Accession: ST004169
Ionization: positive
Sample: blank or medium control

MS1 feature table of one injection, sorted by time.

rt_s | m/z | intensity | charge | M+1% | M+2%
1007 | 97.0652 | 1.5e4 | - | - | -
1007 | 125.0822 | 1.1e4 | - | - | -
1009 | 251.1849 | 1.9e4 | - | - | -
1009 | 171.1379 | 9.7e3 | - | - | -
1011 | 255.1586 | 1.6e4 | - | - | -
1011 | 113.0600 | 1.5e4 | - | - | -
1011 | 183.1379 | 1.3e4 | - | - | -
1011 | 111.0167 | 1.1e4 | - | - | -
1013 | 215.0941 | 1.5e4 | - | - | -
1013 | 149.1284 | 1.4e4 | - | - | -
1013 | 244.0937 | 1.3e4 | - | - | -
1013 | 212.1277 | 1.3e4 | - | - | -
1013 | 241.1431 | 1.2e4 | - | - | -
1013 | 119.1180 | 1.1e4 | - | - | -
1013 | 266.2321 | 1.1e4 | - | - | -
1013 | 139.0946 | 1.1e4 | - | - | -
1013 | 111.0443 | 1.1e4 | - | - | -
1013 | 137.0590 | 1.0e4 | - | - | -
1013 | 224.1277 | 9.6e3 | - | - | -
1013 | 119.0605 | 9.2e3 | - | - | -
1013 | 237.1847 | 8.8e3 | - | - | -
1015 | 124.0414 | 3.7e4 | - | - | -
1015 | 140.0705 | 1.3e4 | - | - | -
1017 | 118.0819 | 2.6e4 | - | - | -
1017 | 212.0842 | 1.9e4 | - | - | -
1017 | 206.1022 | 1.3e4 | - | - | -
1017 | 256.1538 | 1.3e4 | - | - | -
1017 | 538.1611 | 8.2e3 | - | - | -
1019 | 89.1078 | 8.4e4 | - | - | -
1019 | 144.0655 | 1.6e4 | - | - | -
1019 | 168.1018 | 1.5e4 | - | - | -
1019 | 157.0859 | 1.1e4 | - | - | -
1019 | 374.9025 | 1.1e4 | - | - | -
1021 | 288.1800 | 1.7e4 | - | - | -
1023 | 190.1073 | 1.2e4 | - | - | -
1023 | 221.0168 | 1.0e4 | - | - | -
1023 | 140.0107 | 9.5e3 | - | - | -
1025 | 286.2371 | 1.3e4 | - | - | -
1025 | 116.0820 | 1.3e4 | - | - | -
1025 | 274.2007 | 1.3e4 | - | - | -
1025 | 181.9935 | 1.2e4 | - | - | -
1025 | 239.1641 | 1.0e4 | - | - | -
1025 | 183.9926 | 9.9e3 | - | - | -
1025 | 107.0859 | 9.2e3 | - | - | -
1025 | 101.1158 | 9.2e3 | - | - | -
1025 | 143.0484 | 8.3e3 | - | - | -
1028 | 135.0804 | 1.3e4 | - | - | -
1028 | 260.1852 | 1.0e4 | - | - | -
1029 | 122.0602 | 1.5e4 | - | - | -
1029 | 186.2215 | 1.0e4 | - | - | -
1029 | 213.1846 | 9.9e3 | - | - | -
1029 | 184.9200 | 8.5e3 | - | - | -
1029 | 244.2267 | 8.1e3 | - | - | -
1031 | 141.0508 | 4.6e4 | - | - | -
1031 | 146.0599 | 1.8e4 | - | - | -
1031 | 95.0860 | 1.7e4 | - | - | -
1031 | 109.0651 | 1.4e4 | - | - | -
1033 | 244.2015 | 2.6e4 | - | - | -
1033 | 118.0902 | 2.3e4 | - | - | -
1033 | 145.0970 | 1.5e4 | - | - | -
1033 | 142.1055 | 1.5e4 | - | - | -
1033 | 236.0725 | 1.4e4 | - | - | -
1033 | 217.1795 | 1.1e4 | - | - | -
1033 | 145.0187 | 1.1e4 | - | - | -
1033 | 129.0910 | 9.8e3 | - | - | -
1033 | 164.0917 | 9.5e3 | - | - | -
1033 | 201.1119 | 9.4e3 | - | - | -
1033 | 78.9562 | 9.3e3 | - | - | -
1035 | 118.0907 | 2.4e4 | - | - | -
1038 | 195.0877 | 9.9e3 | - | - | -
1038 | 149.0961 | 9.3e3 | - | - | -
1040 | 124.0412 | 3.3e4 | - | - | -
1040 | 118.0821 | 2.5e4 | - | - | -
1040 | 210.1699 | 1.2e4 | - | - | -
1040 | 142.0610 | 1.0e4 | - | - | -
1040 | 126.1277 | 8.9e3 | - | - | -
1042 | 127.0753 | 1.9e4 | - | - | -
1042 | 82.0141 | 1.7e4 | - | - | -
1042 | 118.0923 | 1.2e4 | - | - | -
1042 | 167.0814 | 1.2e4 | - | - | -
1042 | 171.1204 | 1.1e4 | - | - | -
1042 | 197.1534 | 1.1e4 | - | - | -
1042 | 162.0453 | 1.0e4 | - | - | -
1042 | 119.1180 | 9.4e3 | - | - | -
1044 | 140.0106 | 1.1e4 | - | - | -
1046 | 124.0413 | 3.8e4 | - | - | -
1046 | 251.1538 | 1.5e4 | - | - | -
1046 | 274.0566 | 1.0e4 | - | - | -
1048 | 160.1331 | 1.5e4 | - | - | -
1048 | 391.2835 | 1.1e4 | - | - | -
1048 | 98.0968 | 1.1e4 | - | - | -
1048 | 280.1618 | 1.1e4 | - | - | -
1050 | 250.0506 | 5.8e4 | - | - | -
1050 | 215.1639 | 1.3e4 | - | - | -
1050 | 156.0403 | 1.2e4 | - | - | -
1050 | 218.1022 | 9.9e3 | - | - | -
1050 | 219.1740 | 8.7e3 | - | - | -
1052 | 98.0717 | 1.5e4 | - | - | -
1052 | 198.1123 | 1.3e4 | - | - | -
1052 | 215.0940 | 1.2e4 | - | - | -
1052 | 300.1800 | 1.0e4 | - | - | -
1052 | 183.0097 | 9.0e3 | - | - | -
1054 | 212.1053 | 2.1e4 | - | - | -
1054 | 179.1177 | 1.1e4 | - | - | -
1054 | 165.0620 | 1.1e4 | - | - | -
1054 | 130.0611 | 1.0e4 | - | - | -
1056 | 133.0859 | 1.3e4 | - | - | -
1056 | 684.2000 | 1.0e4 | - | - | -
1058 | 213.1120 | 1.8e4 | - | - | -
1058 | 161.9987 | 1.4e4 | - | - | -
1058 | 285.1804 | 1.2e4 | - | - | -
1058 | 196.1695 | 1.1e4 | - | - | -
1058 | 290.2684 | 1.1e4 | - | - | -
1058 | 145.0188 | 9.7e3 | - | - | -
1060 | 196.1178 | 1.8e4 | - | - | -
1060 | 445.1641 | 1.2e4 | - | - | -
1060 | 82.0657 | 9.6e3 | - | - | -
1060 | 225.1483 | 8.0e3 | - | - | -
1062 | 374.9026 | 1.4e4 | - | - | -
1062 | 113.0460 | 1.3e4 | - | - | -
1062 | 226.1799 | 1.1e4 | - | - | -
1062 | 99.0809 | 1.1e4 | - | - | -
1062 | 163.0752 | 1.0e4 | - | - | -
1064 | 223.1689 | 1.1e4 | - | - | -
1064 | 365.2063 | 1.1e4 | - | - | -
1064 | 123.0367 | 9.2e3 | - | - | -
1067 | 246.1333 | 2.0e4 | - | - | -
1067 | 183.1378 | 1.7e4 | - | - | -
1067 | 210.1697 | 1.5e4 | - | - | -
1067 | 197.1535 | 1.1e4 | - | - | -
1069 | 227.1274 | 2.0e4 | - | - | -
1069 | 176.1393 | 1.7e4 | - | - | -
1069 | 127.0754 | 1.6e4 | - | - | -
1069 | 101.1158 | 1.4e4 | - | - | -
1069 | 272.1486 | 1.3e4 | - | - | -
1069 | 164.9299 | 1.2e4 | - | - | -
1069 | 179.0636 | 1.2e4 | - | - | -
1069 | 210.1003 | 9.1e3 | - | - | -
1069 | 209.1646 | 7.6e3 | - | - | -
1071 | 103.1233 | 2.4e4 | - | - | -
1071 | 212.0837 | 1.9e4 | - | - | -
1071 | 219.9826 | 1.5e4 | - | - | -
1071 | 274.9938 | 1.0e4 | - | - | -
1073 | 118.0907 | 2.3e4 | - | - | -
1073 | 212.1642 | 1.8e4 | - | - | -
1073 | 114.0552 | 1.5e4 | - | - | -
1073 | 195.0876 | 1.3e4 | - | - | -
1073 | 266.2321 | 1.3e4 | - | - | -
1073 | 148.0868 | 1.3e4 | - | - | -
1073 | 158.9860 | 1.2e4 | - | - | -
1073 | 119.0605 | 1.0e4 | - | - | -
1073 | 171.1452 | 1.0e4 | - | - | -
1073 | 125.0822 | 9.5e3 | - | - | -
1073 | 241.1429 | 9.0e3 | - | - | -
1073 | 123.0366 | 8.5e3 | - | - | -
1075 | 141.0507 | 5.1e4 | - | - | -
1075 | 215.1274 | 1.3e4 | - | - | -
1075 | 316.1754 | 9.1e3 | - | - | -
1077 | 302.1957 | 1.8e4 | - | - | -
1077 | 124.0524 | 1.7e4 | - | - | -
1077 | 176.0916 | 1.7e4 | - | - | -
1077 | 269.2106 | 1.3e4 | - | - | -
1077 | 300.2013 | 1.2e4 | - | - | -
1077 | 126.0775 | 1.2e4 | - | - | -
1077 | 162.0453 | 1.1e4 | - | - | -
1077 | 103.1314 | 1.0e4 | - | - | -
1079 | 140.0817 | 1.9e4 | - | - | -
1079 | 215.0941 | 1.5e4 | - | - | -
1079 | 206.1021 | 1.2e4 | - | - | -
1079 | 304.1750 | 1.2e4 | - | - | -
1079 | 296.9256 | 1.1e4 | - | - | -
1083 | 98.0717 | 1.4e4 | - | - | -
1083 | 173.1001 | 1.2e4 | - | - | -
1085 | 118.0822 | 2.9e4 | - | - | -
1085 | 167.0814 | 1.4e4 | - | - | -
1087 | 227.1751 | 1.8e4 | - | - | -
1087 | 227.1387 | 1.5e4 | - | - | -
1087 | 208.1541 | 1.3e4 | - | - | -
1087 | 125.0903 | 1.3e4 | - | - | -
1087 | 258.2059 | 1.2e4 | - | - | -
1087 | 96.0812 | 9.5e3 | - | - | -
1089 | 169.0858 | 4.1e4 | - | - | -
1089 | 137.9838 | 3.5e4 | - | - | -
1089 | 204.1228 | 1.6e4 | - | - | -
1089 | 133.0760 | 1.4e4 | - | - | -
1089 | 151.1229 | 1.4e4 | - | - | -
1089 | 255.1951 | 1.4e4 | - | - | -
1089 | 197.0084 | 1.3e4 | - | - | -
1089 | 112.0621 | 1.2e4 | - | - | -
1089 | 107.0859 | 1.0e4 | - | - | -
1089 | 684.2013 | 1.0e4 | - | - | -
1089 | 164.1434 | 9.2e3 | - | - | -
1092 | 167.1178 | 1.2e4 | - | - | -
1092 | 163.0293 | 9.9e3 | - | - | -
1092 | 236.0726 | 9.7e3 | - | - | -
1094 | 124.0413 | 4.3e4 | - | - | -
1094 | 166.1225 | 1.7e4 | - | - | -
1094 | 196.0127 | 1.1e4 | - | - | -
1094 | 135.0804 | 1.0e4 | - | - | -
1094 | 227.1639 | 9.9e3 | - | - | -
